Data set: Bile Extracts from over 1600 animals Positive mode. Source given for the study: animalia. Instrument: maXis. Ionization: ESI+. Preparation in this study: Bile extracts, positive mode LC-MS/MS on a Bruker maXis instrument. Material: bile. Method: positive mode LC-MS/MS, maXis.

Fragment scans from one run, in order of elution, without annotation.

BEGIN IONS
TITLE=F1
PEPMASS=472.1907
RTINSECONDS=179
98.986 6
100.041 15
118.051 7
125.096 10
175.119 7
187.109 9
187.134 9
189.111 5
197.123 9
201.087 7
203.128 11
215.141 7
222.145 6
240.156 24
242.084 6
242.141 10
243.118 5
254.174 27
255.177 8
260.150 100
261.153 21
272.186 5
278.128 7
279.127 5
292.134 8
300.179 71
301.156 7
301.180 7
END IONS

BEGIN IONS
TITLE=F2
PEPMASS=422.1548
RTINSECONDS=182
116.069 5
120.078 5
124.077 4
137.050 7
153.036 4
159.110 5
162.071 4
166.080 6
167.074 5
183.147 4
187.111 4
193.075 4
194.963 6
195.004 100
195.997 4
196.133 8
203.113 6
215.142 5
228.156 13
240.124 4
250.141 42
251.153 7
252.162 11
254.138 6
261.102 4
262.108 5
265.128 4
268.151 7
END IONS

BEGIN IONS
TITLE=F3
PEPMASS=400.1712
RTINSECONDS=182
124.113 6
168.139 2
170.116 5
196.133 64
197.136 7
228.160 100
229.163 12
END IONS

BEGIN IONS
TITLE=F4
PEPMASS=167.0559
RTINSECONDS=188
103.057 42
104.064 35
107.048 37
120.080 85
133.010 47
149.048 51
151.026 100
167.055 70
END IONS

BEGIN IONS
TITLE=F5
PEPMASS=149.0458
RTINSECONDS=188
103.056 41
115.006 60
121.982 31
133.019 100
END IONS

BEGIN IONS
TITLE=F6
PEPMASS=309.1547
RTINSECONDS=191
97.102 6
107.088 2
119.036 2
120.067 2
120.084 3
125.096 3
126.021 17
136.081 2
137.047 100
138.049 9
139.112 3
149.026 4
153.090 4
175.119 2
214.148 2
232.096 5
250.111 2
260.096 12
261.096 3
278.106 3
END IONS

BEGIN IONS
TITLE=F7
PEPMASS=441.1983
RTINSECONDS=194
109.103 4
112.050 3
136.063 5
136.997 2
137.046 100
137.096 4
138.050 6
152.062 4
155.087 3
155.109 3
165.068 2
184.069 2
188.062 2
213.130 2
219.114 3
228.143 2
254.136 2
262.139 2
263.129 3
272.135 3
272.171 3
291.145 11
292.138 2
304.167 2
306.161 3
309.102 3
309.153 34
310.160 5
END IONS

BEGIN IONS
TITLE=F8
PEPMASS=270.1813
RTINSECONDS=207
96.053 7
99.061 6
105.072 10
113.069 6
114.067 10
121.032 8
128.077 5
132.078 100
133.070 7
138.126 7
139.114 82
140.113 11
140.156 8
141.059 7
145.109 5
149.023 70
150.028 7
150.054 7
151.028 8
159.119 7
167.030 12
180.105 5
206.120 16
211.160 7
213.168 5
226.145 6
252.168 6
270.179 67
END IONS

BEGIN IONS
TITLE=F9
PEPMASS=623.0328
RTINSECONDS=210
125.992 4
204.974 4
269.937 4
287.948 6
289.943 7
290.927 5
291.936 4
311.950 4
329.959 4
331.953 12
351.958 9
352.942 4
353.959 6
373.960 6
391.977 4
393.969 21
413.977 16
415.972 17
455.987 21
457.981 7
475.992 21
477.988 43
478.986 5
540.006 100
541.008 12
558.018 34
559.021 5
623.030 98
END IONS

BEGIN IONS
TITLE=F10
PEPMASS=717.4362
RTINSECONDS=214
126.024 23
161.136 11
170.117 49
199.144 14
202.141 19
203.131 14
204.154 5
208.062 9
211.148 5
213.167 10
255.172 5
300.124 5
319.244 5
337.250 14
338.257 6
342.175 5
354.172 5
355.247 6
380.186 11
394.205 5
400.240 6
462.264 100
463.268 32
464.256 9
480.195 5
480.249 10
480.274 15
554.235 6
END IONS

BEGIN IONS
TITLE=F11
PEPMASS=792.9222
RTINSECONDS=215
126.024 2
208.066 3
279.145 6
319.234 3
337.250 10
338.251 3
380.185 3
462.264 100
463.269 32
464.266 8
480.277 16
481.277 7
498.286 6
500.129 2
500.211 25
501.211 8
502.211 3
518.223 10
519.227 3
END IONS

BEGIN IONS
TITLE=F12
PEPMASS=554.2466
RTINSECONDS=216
112.077 1
137.030 1
147.126 1
199.154 1
229.117 1
230.158 1
312.147 1
344.136 1
372.167 1
384.272 1
426.164 1
430.163 1
500.155 2
500.213 6
501.171 1
501.208 2
518.221 10
519.227 3
520.241 2
521.221 1
524.185 1
536.143 3
536.234 20
537.232 5
538.096 1
538.240 3
551.273 1
554.246 100
END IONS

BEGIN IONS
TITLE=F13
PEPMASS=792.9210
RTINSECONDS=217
126.024 3
208.063 3
319.238 3
337.252 9
338.255 2
380.190 3
462.266 100
463.269 29
464.268 8
465.267 2
480.276 17
481.281 5
482.283 2
498.285 5
500.214 27
501.219 8
502.211 3
518.225 9
519.228 3
END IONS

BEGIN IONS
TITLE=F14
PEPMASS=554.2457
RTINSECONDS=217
466.178 1
500.213 6
501.230 1
502.221 1
518.226 9
519.232 2
520.223 1
536.127 1
536.232 14
537.137 1
537.235 4
538.227 1
539.238 1
554.245 100
END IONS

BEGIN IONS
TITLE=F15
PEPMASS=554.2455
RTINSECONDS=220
500.213 5
501.217 2
502.204 1
518.224 10
519.228 3
520.223 1
536.234 19
537.241 5
538.233 2
539.250 1
541.244 1
545.242 1
545.747 1
554.245 100
END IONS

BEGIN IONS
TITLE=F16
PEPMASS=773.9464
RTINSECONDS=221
126.023 13
208.064 4
319.241 2
337.251 14
338.253 4
355.262 12
356.266 3
462.265 80
463.269 25
464.268 7
480.276 100
481.279 31
482.279 9
496.273 3
498.286 32
499.290 10
500.290 3
END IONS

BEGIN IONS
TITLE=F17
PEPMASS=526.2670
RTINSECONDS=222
126.022 100
148.004 48
159.121 17
161.134 21
185.134 22
199.149 25
208.063 24
213.163 22
319.241 27
320.248 12
337.254 89
338.255 24
349.173 16
355.264 58
460.248 13
462.266 99
463.268 30
464.268 13
480.228 15
480.274 50
481.283 18
500.212 21
502.242 26
518.222 79
519.211 23
520.256 65
521.269 44
522.267 18
END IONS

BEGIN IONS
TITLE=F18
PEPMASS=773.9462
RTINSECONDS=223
126.022 6
161.134 2
199.149 2
208.063 3
319.242 3
337.252 11
338.255 3
355.263 5
382.200 3
462.266 100
463.269 32
464.267 10
480.276 43
481.279 14
482.278 4
498.288 14
499.289 4
END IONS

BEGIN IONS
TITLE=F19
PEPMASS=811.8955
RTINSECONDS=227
159.119 9
161.130 10
199.151 10
462.267 39
463.265 14
498.197 25
500.122 11
500.215 100
501.218 32
502.222 9
516.207 8
518.178 10
518.222 48
519.237 10
536.224 8
554.245 16
730.843 22
731.352 16
731.859 9
739.849 15
740.348 13
740.855 9
748.855 14
749.362 19
749.862 7
757.860 12
758.368 8
767.377 8
END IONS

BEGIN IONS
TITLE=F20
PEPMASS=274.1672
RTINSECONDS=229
107.089 12
109.103 11
112.088 7
116.074 7
125.098 8
129.100 6
135.118 8
137.097 8
140.081 7
143.067 6
145.100 6
152.054 6
154.125 41
155.129 8
158.098 10
159.116 7
163.112 8
172.127 7
175.117 27
180.096 11
180.141 42
181.122 7
186.145 36
198.147 10
212.162 14
213.166 7
223.146 100
224.147 27
END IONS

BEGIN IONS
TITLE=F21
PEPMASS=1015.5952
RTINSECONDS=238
126.024 3
319.235 2
337.251 16
338.255 6
371.260 3
460.259 3
462.266 94
463.272 30
464.275 20
465.280 3
476.245 4
478.263 6
479.270 3
480.276 100
481.280 33
482.280 13
483.287 3
496.267 6
497.275 3
498.287 25
499.294 6
500.287 3
516.298 7
517.297 3
END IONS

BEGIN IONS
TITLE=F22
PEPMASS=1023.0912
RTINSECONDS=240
462.265 26
463.265 8
464.280 67
465.285 20
466.285 9
478.261 12
479.274 3
480.276 100
481.283 33
482.287 37
483.294 11
484.287 3
496.274 6
497.281 6
498.286 57
499.291 20
500.300 16
501.299 4
516.297 24
517.302 8
518.306 3
520.272 6
521.275 3
522.284 3
995.570 3
997.573 3
1013.592 3
1015.579 3
END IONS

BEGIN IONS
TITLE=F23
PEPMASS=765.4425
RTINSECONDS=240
126.024 3
208.065 3
337.252 2
339.268 4
399.325 2
460.251 2
461.269 2
462.263 10
463.270 3
464.281 100
465.285 28
466.283 9
478.255 5
479.272 3
480.276 21
481.277 7
482.287 13
483.293 4
498.286 6
499.293 2
500.293 3
END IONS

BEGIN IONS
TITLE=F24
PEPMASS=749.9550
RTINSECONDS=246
339.267 4
464.281 100
465.284 32
466.283 8
482.292 12
483.296 4
500.301 2
END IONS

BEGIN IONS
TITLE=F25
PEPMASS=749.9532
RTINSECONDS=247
201.164 2
208.065 2
339.267 4
464.280 100
465.284 30
466.283 9
482.290 11
483.294 4
END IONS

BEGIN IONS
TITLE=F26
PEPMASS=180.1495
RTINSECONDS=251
95.062 1
107.066 2
109.066 2
110.071 3
119.062 2
120.068 2
121.074 3
122.074 9
123.080 47
124.086 19
125.086 2
126.038 3
133.078 3
136.088 15
137.093 4
147.092 2
163.121 2
178.133 1
180.150 100
END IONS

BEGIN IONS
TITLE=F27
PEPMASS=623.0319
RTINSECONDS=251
125.993 4
168.001 3
248.981 3
287.946 4
289.942 7
290.928 6
291.939 3
329.953 4
331.954 13
333.949 6
351.961 9
352.946 3
353.952 5
373.968 4
393.970 21
395.963 4
413.978 13
415.976 12
416.964 4
455.987 21
457.985 7
475.994 22
477.989 42
478.991 7
540.006 100
541.009 10
558.017 35
623.033 84
END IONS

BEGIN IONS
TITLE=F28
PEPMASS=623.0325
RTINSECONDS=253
269.937 5
287.943 5
289.944 10
290.924 5
291.938 5
292.927 3
329.957 5
331.954 11
333.954 3
349.961 4
351.960 9
353.958 5
373.962 6
393.967 21
395.964 5
413.977 15
415.975 14
416.961 5
455.989 19
457.984 7
475.993 23
477.988 39
478.990 4
540.006 100
541.013 12
558.018 33
559.019 3
623.032 95
END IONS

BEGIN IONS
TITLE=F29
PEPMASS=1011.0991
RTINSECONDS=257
462.265 10
463.273 4
464.282 100
465.286 27
466.281 9
480.278 4
482.292 41
483.296 13
484.288 3
486.267 3
498.287 4
500.303 16
501.305 7
504.276 6
516.296 3
522.174 3
522.285 57
523.286 18
524.289 4
999.613 8
1000.613 5
1001.591 3
END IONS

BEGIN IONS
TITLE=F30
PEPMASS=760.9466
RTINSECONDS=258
126.024 2
189.163 3
266.180 2
339.265 3
462.265 3
464.280 100
465.183 2
465.284 36
466.287 11
467.290 3
482.293 12
483.297 5
486.266 19
487.269 5
504.274 23
505.271 7
506.268 4
522.182 2
522.287 44
523.231 3
523.289 14
524.290 5
END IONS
